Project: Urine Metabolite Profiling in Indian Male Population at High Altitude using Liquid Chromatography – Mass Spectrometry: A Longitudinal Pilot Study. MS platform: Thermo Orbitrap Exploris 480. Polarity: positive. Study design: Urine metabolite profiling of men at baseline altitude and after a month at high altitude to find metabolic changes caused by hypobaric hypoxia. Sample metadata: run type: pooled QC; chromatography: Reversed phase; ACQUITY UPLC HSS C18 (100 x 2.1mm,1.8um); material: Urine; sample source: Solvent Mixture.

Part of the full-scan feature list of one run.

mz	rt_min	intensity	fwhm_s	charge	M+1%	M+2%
446.2546	8.25	2.3e6	4	-	-	-
453.1684	8.25	2.0e6	5	-	-	-
261.1966	8.27	2.7e6	4	-	-	-
314.3059	8.30	2.0e6	4	-	-	-
402.3223	8.32	5.7e6	4	1	23	-
374.3636	8.39	7.1e6	5	1	23	-
286.3109	8.40	4.1e6	4	-	-	-
103.1312	8.42	5.3e6	14	-	-	-
458.3486	8.42	3.9e6	7	1	26	-
346.3322	8.42	2.3e6	4	1	26	-
242.2846	8.44	1.4e7	4	1	17	-
356.3530	8.45	5.1e6	5	1	20	-
118.0864	8.49	5.3e6	34	-	-	-
358.3323	8.49	3.4e6	4	1	25	-
344.3166	8.49	2.5e6	4	-	-	-
263.2123	8.52	3.2e6	5	1	19	-
344.3529	8.53	2.2e6	4	-	-	-
130.0500	8.55	1.9e6	14	-	-	-
371.3275	8.58	1.9e6	4	1	17	-
386.3272	8.60	1.3e7	4	1	24	-
118.0864	8.63	5.8e6	10	-	-	-
146.0814	8.65	1.9e6	15	-	-	-
358.3686	8.68	7.8e6	4	1	23	-
118.0864	8.71	6.1e6	8	-	-	-
146.0814	8.78	2.1e6	7	-	-	-
372.3479	8.78	1.9e6	3	-	-	-
284.3316	8.80	5.9e6	4	1	16	-
118.0864	8.88	6.2e6	5	-	-	-
115.0697	8.88	2.6e6	12	-	-	-
414.3586	8.89	5.2e6	4	1	23	-
576.4114	8.91	2.3e6	4	1	25	-
118.0864	8.96	6.5e6	6	-	-	-
115.0696	9.02	2.7e6	6	-	-	-
146.0814	9.02	2.2e6	12	-	-	-
115.0697	9.07	2.9e6	3	-	-	-
118.0864	9.14	6.3e6	42	-	-	-
559.4254	9.17	2.4e6	4	-	-	-
101.0711	9.25	3.2e6	41	-	-	-
644.4949	9.29	3.1e6	5	1	35	-
731.6067	9.29	2.1e6	69	-	-	-
688.5212	9.29	2.0e6	6	1	35	-
600.4689	9.30	4.5e6	5	1	35	8
758.5701	9.30	4.2e6	72	1	51	-
556.4427	9.32	5.8e6	5	1	26	6
512.4165	9.33	4.8e6	6	1	30	6
468.3903	9.35	3.3e6	6	1	30	-
101.0711	9.35	3.0e6	3	-	-	-
424.3641	9.35	2.7e6	6	1	20	-
812.6079	9.37	3.2e6	65	-	-	-
104.0707	9.37	2.4e6	102	1	7	-
507.2726	9.42	1.3e7	4	1	32	6
523.2465	9.42	8.4e6	4	1	32	-
516.3328	9.42	5.7e6	4	1	34	-
558.3799	9.42	5.7e6	4	1	38	-
986.6000	9.42	5.4e6	4	1	55	-
585.3542	9.42	4.5e6	4	1	38	-
584.3953	9.42	3.0e6	4	1	40	-
337.2015	9.42	2.9e6	4	-	-	-
556.3641	9.42	2.8e6	5	1	51	-
153.0661	9.42	2.7e6	84	-	-	-
570.3797	9.42	2.7e6	5	1	37	-
498.4890	9.45	1.3e7	4	1	36	-
185.1287	9.45	4.2e6	137	-	-	-
101.0711	9.50	4.4e6	18	-	-	-
146.0814	9.50	2.5e6	64	-	-	-
760.5859	9.52	1.0e7	58	-	-	-
658.5106	9.53	3.8e6	6	1	32	7
702.5366	9.53	2.1e6	7	1	38	11
336.3266	9.55	2.6e6	4	1	25	-
512.5045	9.57	1.0e7	4	1	32	-
570.4583	9.57	8.4e6	6	1	32	8
614.4844	9.57	5.6e6	6	1	35	7
761.5892	9.57	5.1e6	54	-	-	-
101.0710	9.57	4.7e6	3	-	-	-
836.6172	9.57	2.4e6	52	1	54	18
526.4322	9.58	1.0e7	6	1	30	6
786.6016	9.58	2.8e6	57	1	46	-
482.4060	9.60	9.3e6	6	1	25	4
438.3797	9.62	5.8e6	6	1	23	-
394.3534	9.62	3.5e6	5	1	29	-
352.3216	9.63	7.1e6	4	1	24	-
465.3807	9.63	3.0e6	5	1	27	-
397.3796	9.63	2.1e6	4	1	32	-
101.0710	9.67	4.9e6	6	-	-	-
570.5462	9.67	4.8e6	4	1	38	-
540.4994	9.75	1.5e7	4	1	37	6
101.0711	9.75	5.5e6	8	-	-	-
103.1312	9.75	5.0e6	39	-	-	-
143.0817	9.75	2.5e6	11	1	10	-
598.4534	9.78	2.0e6	6	1	39	-
338.3423	9.80	1.3e7	5	1	22	-
469.4121	9.80	4.3e6	5	-	-	-
356.3530	9.80	4.1e6	5	1	26	-
554.4270	9.80	2.6e6	5	1	27	-
378.3349	9.80	2.4e6	7	1	28	-
540.5358	9.82	1.5e7	5	1	35	-
584.4740	9.82	3.2e6	6	1	29	-
628.5000	9.82	2.0e6	7	1	34	-
540.4479	9.83	4.1e6	5	1	32	-
510.5252	9.83	2.9e6	5	-	-	-
